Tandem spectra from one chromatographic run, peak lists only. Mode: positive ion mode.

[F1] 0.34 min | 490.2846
473.233; 100
473.180; 11
455.328; 6
455.230; 4
427.220; 7
415.232; 5
329.241; 47
328.238; 27
327.232; 14
323.156; 12
314.158; 26
299.210; 13
279.133; 4
235.109; 5
229.071; 8
177.101; 19
133.078; 20
127.104; 5
103.034; 10
89.055; 9
87.039; 7

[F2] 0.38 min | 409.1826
409.183; 100
310.847; 20
308.852; 4
292.875; 1
276.902; 2
268.829; 3
252.855; 1
236.916; 1
234.918; 2
212.869; 6
210.873; 2
138.937; 1
136.939; 4
114.893; 11
112.896; 13

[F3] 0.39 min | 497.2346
497.235; 100
414.897; 2
398.924; 12
332.894; 7
316.920; 38
300.946; 11
234.917; 16
218.943; 25
136.940; 37

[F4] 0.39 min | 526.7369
526.731; 100
466.790; 9
450.809; 14
444.737; 41
428.931; 11
428.765; 79
370.854; 15
368.823; 15
346.925; 30
346.749; 12
330.955; 30
320.717; 15
318.729; 27
316.917; 12
308.855; 12
304.739; 11
300.943; 18
296.871; 24
294.874; 42
292.873; 51
286.805; 7
276.900; 12
272.825; 35
270.828; 60
268.831; 15
264.761; 11
248.790; 13
246.786; 18
234.916; 12
222.991; 12
166.950; 64
138.939; 11
136.942; 34
116.891; 9
114.892; 75
112.896; 70

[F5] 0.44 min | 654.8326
594.815; 36
594.771; 23
556.913; 100
556.861; 74
556.662; 15
496.901; 15
496.805; 38
490.885; 10
490.844; 10
474.858; 39
458.868; 10
458.838; 13
428.760; 10
414.904; 13
392.906; 90
392.850; 28
376.936; 42
360.966; 29
354.974; 12
332.892; 8
318.920; 25
316.963; 8
300.951; 8
294.929; 30
294.873; 89
292.876; 42
278.948; 13
276.900; 21
236.915; 7
234.914; 22
212.856; 9
176.877; 10
136.977; 14
136.939; 36
114.895; 9
112.895; 25

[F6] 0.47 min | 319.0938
319.095; 100
274.909; 5
236.914; 7
221.035; 3
220.942; 11
220.909; 1
218.943; 5
176.934; 1
176.875; 1
138.998; 1
138.939; 22
136.940; 13
94.931; 2

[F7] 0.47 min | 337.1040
337.103; 100
292.878; 9
255.142; 9
254.919; 2
250.861; 1
238.936; 8
238.915; 8
194.905; 2
178.874; 5
176.883; 4
140.945; 5
138.939; 10
136.941; 3
112.895; 3
96.929; 2
96.922; 1
94.933; 3

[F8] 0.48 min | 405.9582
405.956; 100
389.193; 5
388.186; 7
361.960; 5
346.021; 88
302.029; 13
284.020; 8
214.051; 5

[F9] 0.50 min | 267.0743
267.076; 100
249.185; 12
207.108; 1
193.044; 1
147.120; 3
147.078; 8
135.073; 3
121.067; 3
98.991; 2
93.061; 3
83.085; 1

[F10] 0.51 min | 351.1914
351.192; 100
333.236; 5
333.163; 1
307.018; 5
291.088; 1
291.032; 1
269.079; 4
269.066; 5
252.906; 4
222.994; 1
219.178; 2
213.049; 2
165.088; 1
113.018; 3
78.954; 2

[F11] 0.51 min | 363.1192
363.120; 27
346.017; 100
328.256; 4
302.023; 19
284.020; 6
258.036; 8

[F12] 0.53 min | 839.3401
839.337; 14
453.166; 100
425.135; 53

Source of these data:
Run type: pooled QC
Method: positive mode
Title: Metabolomics Workbench ST000699 - GNPS - Human vitreous amino acid & lipid analysis
MassIVE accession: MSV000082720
